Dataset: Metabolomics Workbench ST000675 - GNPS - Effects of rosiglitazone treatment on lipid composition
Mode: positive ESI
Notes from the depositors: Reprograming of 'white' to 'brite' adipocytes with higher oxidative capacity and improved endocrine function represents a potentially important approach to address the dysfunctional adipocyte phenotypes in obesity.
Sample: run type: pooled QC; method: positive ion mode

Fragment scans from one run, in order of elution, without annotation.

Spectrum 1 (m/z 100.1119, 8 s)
ProductMz,RA
53.0396,5
55.0559,85
59.0633,4
71.9498,4
83.0837,74
100.1087,100

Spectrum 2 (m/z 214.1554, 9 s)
ProductMz,RA
71.9402,8
71.9564,20
85.0359,15
113.0361,58
113.9498,24
127.0839,18
130.0987,4
154.9800,4
155.0125,8
155.0795,34
172.1326,13
172.9878,96
197.1257,100
214.1527,53

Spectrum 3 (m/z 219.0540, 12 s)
ProductMz,RA
54.9871,7
98.9721,100
158.9896,28
159.0262,41

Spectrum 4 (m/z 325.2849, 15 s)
ProductMz,RA
88.1138,5
127.0850,3
139.0153,4
180.1700,24
208.1609,29
221.0345,13
223.1114,22
226.1819,5
265.0634,20
280.0988,10
283.1637,10
308.2562,26
325.2802,100

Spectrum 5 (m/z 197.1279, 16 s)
ProductMz,RA
70.9643,12
71.9378,25
80.9513,3
113.0331,47
113.9486,71
114.9518,10
137.0978,3
137.8983,23
138.9075,14
152.9206,46
154.9742,22
155.0744,54
155.9724,39
155.9811,11
169.8931,15
180.0921,16
197.1246,100

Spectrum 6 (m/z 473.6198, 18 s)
ProductMz,RA
87.0415,29
89.0560,19
103.0352,11
131.0685,12
133.0804,34
177.1050,40
219.1115,25
235.1111,17
239.1389,16
287.1320,31
371.2207,37
375.1870,29
415.2417,19
456.2452,12
459.2705,12
462.2534,81
464.7459,18
467.9371,100

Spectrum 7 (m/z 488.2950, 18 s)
ProductMz,RA
89.0628,15
103.0408,7
113.0625,3
131.0714,6
133.0834,13
151.1057,7
177.1066,4
199.0956,6
239.1576,3
243.1196,3
263.1516,5
287.1482,18
331.1722,7
429.2514,4
476.9427,41
477.2811,17
482.9556,38
488.2944,100

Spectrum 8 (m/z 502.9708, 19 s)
ProductMz,RA
89.0603,12
95.0624,8
103.0425,6
133.0856,25
177.1121,16
191.0884,9
195.1169,6
239.1489,15
263.1465,6
327.2026,10
371.2252,8
415.2438,13
421.2389,7
446.2479,14
485.9423,10
491.9589,17
497.2995,49
502.9704,100

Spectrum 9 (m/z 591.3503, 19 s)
ProductMz,RA
89.0603,12
133.0857,19
177.1104,13
283.1771,7
287.1530,7
331.1780,5
341.1859,6
375.1998,10
419.2198,7
574.3193,20
579.6701,9
580.0006,5
582.5992,6
582.8335,57
585.3485,9
585.6810,5
586.8569,17
591.3468,100

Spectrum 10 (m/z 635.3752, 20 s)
ProductMz,RA
89.0625,8
133.0853,16
177.1121,8
265.1627,4
283.1766,5
327.2012,9
371.2371,6
388.2634,4
459.2884,5
618.3461,13
623.7038,9
624.0316,6
626.6214,9
626.8604,41
627.3635,5
629.3737,12
630.8854,7
635.3707,100

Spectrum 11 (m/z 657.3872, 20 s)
ProductMz,RA
89.0601,4
133.0864,7
177.1110,5
221.1404,2
287.1505,2
327.2007,2
331.1820,3
371.2270,3
375.2032,3
459.2753,2
463.2511,3
507.2776,3
543.3203,2
640.3566,10
648.6351,4
648.8727,31
652.8925,7
657.3825,100

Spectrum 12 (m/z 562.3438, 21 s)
ProductMz,RA
89.0577,17
133.0791,28
175.0911,5
177.0988,14
195.1153,6
201.1045,12
219.1144,8
239.1319,16
243.1098,14
283.1651,6
331.1590,10
375.1815,20
415.2362,8
507.2650,6
529.2448,6
545.3002,100
553.8153,100
560.5253,7

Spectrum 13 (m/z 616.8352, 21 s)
ProductMz,RA
112.8964,12
114.8938,8
133.0858,6
262.7574,6
264.7526,7
270.8253,7
292.8695,9
294.8744,11
310.8445,6
338.6917,6
409.1763,8
420.6970,8
453.2082,8
460.6980,7
518.6677,21
541.2719,7
608.3220,49
616.8331,100

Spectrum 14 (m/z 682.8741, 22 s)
ProductMz,RA
112.8948,5
114.8942,6
133.0874,4
270.8254,7
292.8670,8
294.8756,7
321.1233,5
365.1578,7
409.1804,5
453.2068,7
526.7251,8
584.7630,6
603.7589,6
673.7743,6
674.3403,13
674.3651,29
674.8498,7
682.8724,100

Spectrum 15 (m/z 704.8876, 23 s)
ProductMz,RA
112.8947,10
268.8360,8
270.8279,7
292.8727,18
294.8713,12
426.7670,9
442.7350,10
453.2038,6
508.7931,7
524.7411,12
585.3187,5
606.7433,12
606.7781,6
629.3070,5
696.3805,45
696.8796,4
698.6039,5
704.8885,100

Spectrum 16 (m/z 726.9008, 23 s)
ProductMz,RA
112.8972,6
136.9400,10
234.9209,5
268.8346,6
292.8765,27
448.7980,6
453.2114,6
530.8179,14
546.7757,9
546.8027,8
570.8122,14
585.2753,5
628.3063,6
628.8018,30
629.3062,5
717.8331,6
718.3856,33
726.9018,100

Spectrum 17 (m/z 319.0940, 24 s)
ProductMz,RA
136.9403,43
138.9378,73
218.9437,19
220.8997,4
220.9412,40
236.9147,28
274.9094,5
319.0945,100

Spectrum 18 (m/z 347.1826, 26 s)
ProductMz,RA
94.9319,5
136.9398,27
136.9739,12
138.9757,6
166.9533,17
180.9624,8
249.0446,21
249.0605,6
249.0680,4
264.9819,7
265.0635,4
265.1113,9
302.9807,14
347.1823,100

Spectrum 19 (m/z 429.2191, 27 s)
ProductMz,RA
136.9405,1
136.9738,1
144.9203,1
218.9402,1
255.0774,3
255.0839,2
271.0758,26
272.0834,7
327.1524,2
331.0637,2
331.0867,2
331.1021,2
341.1476,1
341.1691,1
400.1865,3
412.1777,4
429.2185,100

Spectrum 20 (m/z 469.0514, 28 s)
ProductMz,RA
89.0620,5
112.8958,3
133.0852,5
176.8712,8
178.8720,6
332.8091,12
406.7386,6
463.2892,7
469.0476,100

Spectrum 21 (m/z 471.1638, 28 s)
ProductMz,RA
263.0143,2
410.9709,2
471.1606,100

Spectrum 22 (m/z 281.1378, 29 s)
ProductMz,RA
61.0316,4
69.0361,17
83.0516,7
85.0309,8
91.0536,10
98.9736,8
105.0691,4
107.0888,21
111.0497,7
119.0481,5
129.0579,10
133.0644,11
135.0800,100
135.1109,4
147.0639,14
159.0013,8
239.1586,4
263.2042,6

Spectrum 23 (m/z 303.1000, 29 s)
ProductMz,RA
94.9304,70
112.8956,48
136.9372,10
136.9435,63
138.9411,85
218.9390,27
220.9421,100
258.9329,72

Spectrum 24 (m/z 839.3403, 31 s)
ProductMz,RA
425.1387,37
453.1692,100
839.3427,23

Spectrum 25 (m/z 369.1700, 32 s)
ProductMz,RA
105.0697,17
144.9280,3
154.0793,5
159.0807,5
369.1704,100

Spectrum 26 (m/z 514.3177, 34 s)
ProductMz,RA
55.0561,1
83.0879,2
100.1136,12
119.0870,6
124.9937,1
135.0837,1
185.0141,1
260.0695,1
281.1381,2
397.2090,1
415.2145,11
454.1652,5
456.1743,1
512.7018,1
514.3171,100

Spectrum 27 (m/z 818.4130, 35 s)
ProductMz,RA
119.0868,11
135.0823,3
281.1400,6
387.1820,27
404.2086,16
415.2125,100
432.2401,55
818.4099,31

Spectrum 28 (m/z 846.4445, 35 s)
ProductMz,RA
119.0871,12
135.0817,4
281.1397,7
415.2127,100
432.2396,44
846.4429,19

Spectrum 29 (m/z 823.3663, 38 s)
ProductMz,RA
409.1620,16
437.1935,100
453.1733,3
823.3766,28

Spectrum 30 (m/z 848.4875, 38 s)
ProductMz,RA
119.0860,18
120.0896,7
135.0810,4
281.1384,6
282.1426,4
415.2125,70
416.2161,100
417.2185,62
432.2392,34
433.2424,49
434.2451,32
